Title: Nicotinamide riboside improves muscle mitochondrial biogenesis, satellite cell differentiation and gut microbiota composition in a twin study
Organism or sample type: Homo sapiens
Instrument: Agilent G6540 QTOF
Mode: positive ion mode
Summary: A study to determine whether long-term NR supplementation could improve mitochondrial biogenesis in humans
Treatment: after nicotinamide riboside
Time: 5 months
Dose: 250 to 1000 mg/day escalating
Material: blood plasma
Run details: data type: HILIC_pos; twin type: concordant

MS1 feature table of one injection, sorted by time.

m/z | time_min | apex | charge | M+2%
322.285 | 2.70 | 8.7e2 | - | -
312.156 | 2.70 | 8.1e2 | - | -
299.140 | 2.70 | 7.2e2 | - | -
133.083 | 2.70 | 4.0e2 | - | -
440.358 | 2.71 | 5.0e2 | - | -
145.985 | 2.72 | 8.8e2 | - | -
682.356 | 2.72 | 7.4e2 | - | -
363.311 | 2.72 | 6.5e2 | - | -
277.198 | 2.72 | 4.8e2 | - | -
111.055 | 2.72 | 3.7e2 | - | -
378.326 | 2.73 | 7.0e2 | - | -
665.458 | 2.73 | 4.2e2 | - | -
522.358 | 2.73 | 4.0e2 | - | -
158.154 | 2.74 | 8.6e2 | - | -
365.344 | 2.74 | 6.1e2 | - | -
660.373 | 2.74 | 6.0e2 | - | -
242.220 | 2.74 | 5.9e2 | - | -
252.033 | 2.74 | 5.3e2 | - | -
157.134 | 2.74 | 5.2e2 | - | -
276.196 | 2.75 | 1.2e3 | - | -
658.516 | 2.76 | 7.5e2 | - | -
237.232 | 2.76 | 5.2e2 | - | -
260.873 | 2.76 | 5.1e2 | - | -
181.170 | 2.76 | 4.6e2 | - | -
325.201 | 2.76 | 4.4e2 | - | -
645.495 | 2.76 | 3.8e2 | - | -
212.144 | 2.77 | 1.1e3 | - | -
285.298 | 2.77 | 8.9e2 | - | -
381.341 | 2.77 | 7.8e2 | - | -
192.100 | 2.77 | 6.1e2 | - | -
497.419 | 2.77 | 5.6e2 | - | -
440.381 | 2.77 | 5.1e2 | - | -
318.192 | 2.78 | 5.7e2 | - | -
651.535 | 2.78 | 3.8e2 | - | -
92.933 | 2.78 | 3.8e2 | - | -
114.055 | 2.79 | 9.0e2 | - | -
274.016 | 2.79 | 7.1e2 | - | -
272.234 | 2.79 | 4.9e2 | - | -
364.197 | 2.80 | 5.7e2 | - | -
213.199 | 2.80 | 5.3e2 | - | -
